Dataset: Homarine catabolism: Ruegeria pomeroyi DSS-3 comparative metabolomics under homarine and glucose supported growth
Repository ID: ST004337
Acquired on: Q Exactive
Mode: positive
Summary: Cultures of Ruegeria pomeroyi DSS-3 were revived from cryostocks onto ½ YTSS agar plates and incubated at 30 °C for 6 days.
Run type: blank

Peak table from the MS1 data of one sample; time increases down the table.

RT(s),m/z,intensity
810,121.9733,1.8e4
811,105.0427,1.0e5
811,469.0099,2.6e4
811,219.9893,1.6e4
811,155.1179,1.6e4
812,301.9401,1.6e4
813,195.9744,3.2e4
814,413.0143,3.3e4
815,391.0323,9.7e4
815,157.0285,4.7e4
815,368.0535,2.5e4
816,447.0278,2.1e4
816,432.0464,1.9e4
817,124.0413,1.4e5
817,157.0420,3.2e4
817,84.0580,3.0e4
820,138.0914,6.5e4
821,217.9698,6.0e4
821,202.9176,1.9e4
821,304.9368,1.7e4
822,143.0484,3.6e4
822,318.1121,1.7e4
823,167.0129,2.5e4
823,143.0108,2.5e4
823,278.0284,2.1e4
823,237.0009,1.9e4
824,124.0439,4.9e4
824,144.1019,1.7e4
833,60.0582,1.7e5
833,217.0071,2.0e4
834,239.9230,3.6e4
834,299.9810,1.8e4
834,141.0738,1.6e4
834,164.9205,1.7e5
834,180.8944,4.9e4
834,240.9571,4.8e4
834,222.9111,3.2e4
834,204.9130,2.7e4
834,298.9470,2.1e4
834,100.0248,2.1e4
834,266.0056,2.0e4
834,282.9696,1.9e4
834,379.8992,1.8e4
834,357.9176,1.7e4
835,224.9790,1.4e5
835,223.9450,7.6e4
835,284.8696,2.5e4
835,340.0809,1.9e4
837,303.9018,3.3e4
837,281.9832,2.0e4
837,242.9897,2.0e4
837,325.8838,2.0e4
837,264.8836,1.8e4
837,344.9286,1.6e4
837,322.9464,6.6e4
837,382.8370,3.9e4
837,270.1482,3.2e4
837,417.8458,2.7e4
837,297.8973,2.2e4
838,262.8879,1.5e5
838,183.9652,8.6e4
838,278.8617,5.2e4
838,220.9158,4.8e4
838,401.8689,4.0e4
838,338.9240,3.6e4
838,148.0604,2.9e4
838,412.8907,2.4e4
839,396.9139,5.9e4
839,158.9125,4.0e4
839,82.0143,3.7e4
839,377.8819,2.5e4
839,240.9059,2.1e4
839,281.9200,1.7e4
839,491.8127,1.7e4
839,144.9344,1.6e4
840,372.9264,3.4e4
840,98.9846,2.0e4
840,224.0998,1.8e4
841,215.0809,1.4e5
841,257.9324,7.2e4
841,475.8363,3.5e4
841,602.9143,2.8e4
841,705.8236,2.0e4
842,700.8691,2.7e4
842,487.9206,2.5e4
842,601.8514,1.9e4
842,472.8778,1.8e4
843,470.8813,5.8e4
843,120.0558,3.0e4
843,585.8750,2.4e4
843,111.0668,2.4e4
843,486.8580,2.3e4
843,716.8454,2.1e4
844,72.0815,1.2e5
844,112.0621,8.6e4
844,96.0449,4.6e4
844,96.0561,3.7e4
844,86.0970,2.2e4
844,144.0808,1.9e4
845,702.8654,1.6e4
